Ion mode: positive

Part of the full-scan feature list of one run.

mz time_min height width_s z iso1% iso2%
588.540 15.86 4.5e1 10 - - -
646.612 15.86 3.8e1 3 - - -
605.572 15.86 3.4e1 7 - - -
535.493 15.86 2.5e1 6 - - -
702.689 15.86 2.5e1 6 - - -
927.219 15.86 2.3e1 4 - - -
664.665 15.86 4.2e1 10 - - -
607.584 15.86 3.9e1 11 - - -
223.991 15.86 2.9e1 9 - - -
549.505 15.86 2.7e1 3 - - -
632.605 15.87 5.1e1 15 - - -
648.640 15.87 4.7e1 5 - - -
407.335 15.87 3.4e1 8 - - -
631.589 15.87 3.3e1 5 - - -
641.544 15.87 1.8e1 4 - - -
526.526 15.88 5.1e1 14 - - -
646.624 15.88 4.3e1 4 - - -
642.584 15.88 4.1e1 6 - - -
633.601 15.88 3.4e1 9 - - -
357.256 15.88 2.7e1 2 - - -
640.589 15.88 2.5e1 3 - - -
182.194 15.88 2.4e1 4 - - -
100.010 15.88 2.4e1 7 - - -
228.199 15.88 9.1e0 6 - - -
244.895 15.88 8.1e0 4 - - -
553.547 15.89 3.7e1 14 - - -
539.526 15.89 3.7e1 7 - - -
621.592 15.89 3.5e1 6 - - -
673.622 15.89 2.5e1 3 - - -
522.498 15.90 4.9e1 30 - - -
591.561 15.90 4.3e1 12 - - -
103.958 15.90 2.7e1 8 - - -
511.491 15.90 2.6e1 3 - - -
401.294 15.90 2.3e1 4 - - -
598.621 15.90 2.1e1 3 - - -
559.496 15.90 1.7e1 6 - - -
667.685 15.90 1.5e1 4 - - -
554.563 15.91 5.6e1 5 - - -
593.567 15.91 3.9e1 4 - - -
595.584 15.91 3.7e1 4 - - -
623.613 15.91 3.6e1 5 - - -
478.425 15.91 9.1e0 5 - - -
562.525 15.91 5.1e1 6 - - -
574.530 15.91 3.7e1 6 - - -
688.673 15.91 3.5e1 5 - - -
672.624 15.91 3.1e1 3 1 65 -
680.696 15.91 3.1e1 7 - - -
145.958 15.91 2.6e1 3 - - -
531.459 15.91 2.0e1 5 - - -
573.519 15.91 1.6e1 4 - - -
636.626 15.92 5.4e1 12 - - -
662.638 15.92 3.8e1 6 - - -
380.329 15.92 1.6e1 5 - - -
399.316 15.92 1.5e1 2 - - -
101.010 15.92 1.4e1 8 - - -
541.426 15.92 1.3e1 5 - - -
565.545 15.93 4.7e1 8 - - -
619.583 15.93 4.1e1 17 - - -
712.663 15.93 1.9e1 5 - - -
856.514 15.93 1.2e1 6 - - -
633.616 15.94 3.7e1 4 - - -
508.478 15.94 3.5e1 7 - - -
651.642 15.94 2.4e1 3 - - -
500.519 15.94 1.7e1 4 - - -
445.314 15.94 1.6e1 3 - - -
533.347 15.94 1.5e1 5 - - -
644.601 15.95 5.1e1 6 - - -
524.516 15.95 4.9e1 6 - - -
658.619 15.95 3.8e1 8 - - -
186.981 15.95 3.1e1 16 - - -
663.459 15.95 2.3e1 6 - - -
927.231 15.95 2.2e1 5 - - -
486.492 15.95 1.9e1 5 - - -
102.128 15.95 1.8e1 10 - - -
136.021 15.95 1.6e1 9 - - -
609.605 15.96 5.1e1 7 - - -
548.512 15.96 5.0e1 10 - - -
660.625 15.96 4.6e1 6 - - -
652.662 15.96 4.3e1 8 1 33 -
583.592 15.96 3.0e1 4 - - -
629.575 15.96 2.4e1 8 - - -
102.085 15.96 1.5e1 3 - - -
646.616 15.97 4.8e1 14 - - -
630.589 15.97 4.2e1 9 - - -
670.616 15.97 2.8e1 4 - - -
542.550 15.97 2.5e1 4 - - -
588.542 15.97 4.6e1 25 - - -
603.561 15.97 3.7e1 7 - - -
510.499 15.97 3.4e1 5 - - -
558.479 15.97 2.1e1 6 - - -
662.652 15.98 5.1e1 11 - - -
537.508 15.98 2.9e1 7 - - -
700.655 15.98 2.7e1 9 - - -
601.539 15.98 2.4e1 5 - - -
682.626 15.98 2.3e1 3 - - -
671.602 15.98 2.1e1 10 - - -
553.532 15.99 4.4e1 3 - - -
614.553 15.99 4.0e1 6 - - -
146.981 15.99 3.2e1 12 - - -
637.632 15.99 3.0e1 8 - - -
708.733 15.99 1.7e1 9 - - -
124.089 15.99 1.0e1 6 - - -
593.584 16.00 4.7e1 3 - - -
644.611 16.00 4.2e1 4 - - -
534.503 16.00 3.7e1 8 - - -
591.549 16.00 3.6e1 4 - - -
223.986 16.00 2.7e1 6 - - -
927.218 16.00 2.4e1 4 - - -
533.470 16.00 2.1e1 5 - - -
408.360 16.00 1.6e1 6 - - -
569.455 16.00 1.6e1 4 - - -
513.517 16.00 1.1e1 3 - - -
138.974 16.00 1.0e1 6 - - -
590.551 16.01 5.5e1 6 - - -
665.667 16.01 3.0e1 5 - - -
694.698 16.01 2.5e1 5 - - -
681.581 16.01 1.8e1 5 - - -
217.105 16.01 1.7e1 6 - - -
861.466 16.01 1.7e1 12 - - -
170.102 16.01 1.2e1 4 - - -
568.566 16.02 5.0e1 3 - - -
598.610 16.02 3.6e1 8 1 35 -
549.507 16.02 3.4e1 3 - - -
535.491 16.02 2.2e1 3 - - -
697.643 16.02 1.5e1 5 - - -
579.564 16.02 4.2e1 9 - - -
628.565 16.02 3.7e1 8 - - -
720.697 16.02 2.2e1 6 - - -
103.956 16.02 1.9e1 6 - - -
313.241 16.02 1.9e1 3 - - -
715.195 16.02 1.7e1 6 - - -
548.511 16.03 4.0e1 6 - - -
600.420 16.03 3.8e1 3 - - -
574.510 16.03 3.7e1 6 - - -
534.488 16.03 3.5e1 6 - - -
688.659 16.03 3.2e1 4 - - -
112.516 16.03 2.9e1 7 - - -
554.557 16.04 5.7e1 18 - - -
624.630 16.04 4.8e1 6 - - -
605.583 16.04 3.7e1 5 - - -
520.476 16.04 2.7e1 5 - - -
617.415 16.04 2.7e1 4 - - -
856.517 16.04 1.5e1 3 - - -
639.162 16.04 1.0e1 4 - - -
648.640 16.05 5.2e1 8 - - -
635.614 16.05 3.9e1 8 - - -
182.189 16.05 3.6e1 10 - - -
528.538 16.05 2.5e1 9 - - -
443.318 16.05 1.7e1 5 - - -
937.583 16.05 1.7e1 3 - - -
142.990 16.05 1.5e1 12 - - -
505.428 16.05 1.2e1 5 - - -
498.500 16.06 2.5e1 8 - - -
504.447 16.06 1.6e1 6 - - -
547.484 16.06 1.5e1 5 - - -
593.573 16.07 5.2e1 5 - - -
621.594 16.07 4.2e1 8 - - -
577.536 16.07 4.1e1 7 - - -
686.645 16.07 3.5e1 5 1 58 -
677.489 16.07 1.8e1 7 - - -
429.321 16.07 1.8e1 5 - - -
284.906 16.07 1.6e1 5 - - -
632.597 16.08 5.4e1 7 - - -
550.531 16.08 5.4e1 4 - - -
562.518 16.08 5.0e1 8 - - -
537.519 16.08 3.1e1 3 - - -
506.466 16.08 2.1e1 5 - - -
587.520 16.08 1.8e1 4 - - -
149.023 16.08 9.1e0 6 - - -
536.509 16.08 4.2e1 4 - - -
676.673 16.08 3.9e1 5 - - -
534.498 16.08 3.2e1 11 - - -
445.317 16.08 2.7e1 5 - - -
410.343 16.08 1.4e1 6 - - -
359.228 16.08 1.2e1 4 - - -
678.666 16.09 3.5e1 7 - - -
611.621 16.09 2.3e1 5 - - -
535.492 16.09 2.1e1 4 - - -
716.693 16.09 2.1e1 5 - - -
720.718 16.09 1.7e1 4 - - -
605.562 16.10 4.2e1 4 - - -
660.623 16.10 3.7e1 5 - - -
633.606 16.10 3.4e1 4 - - -
551.525 16.10 3.2e1 9 - - -
707.509 16.10 1.8e1 3 - - -
115.965 16.10 1.1e1 9 - - -
664.669 16.12 4.9e1 10 - - -
652.646 16.12 4.5e1 5 - - -
591.558 16.12 4.5e1 8 - - -
623.618 16.12 4.1e1 5 - - -
549.514 16.12 3.1e1 10 - - -
542.561 16.12 2.9e1 10 - - -
339.349 16.12 2.2e1 4 - - -
466.420 16.12 2.0e1 7 - - -
391.278 16.12 1.6e1 4 - - -
763.506 16.12 1.5e1 4 - - -
620.423 16.12 8.2e0 5 - - -
596.596 16.13 4.9e1 15 - - -
593.563 16.13 4.6e1 3 - - -
605.577 16.13 3.8e1 4 - - -
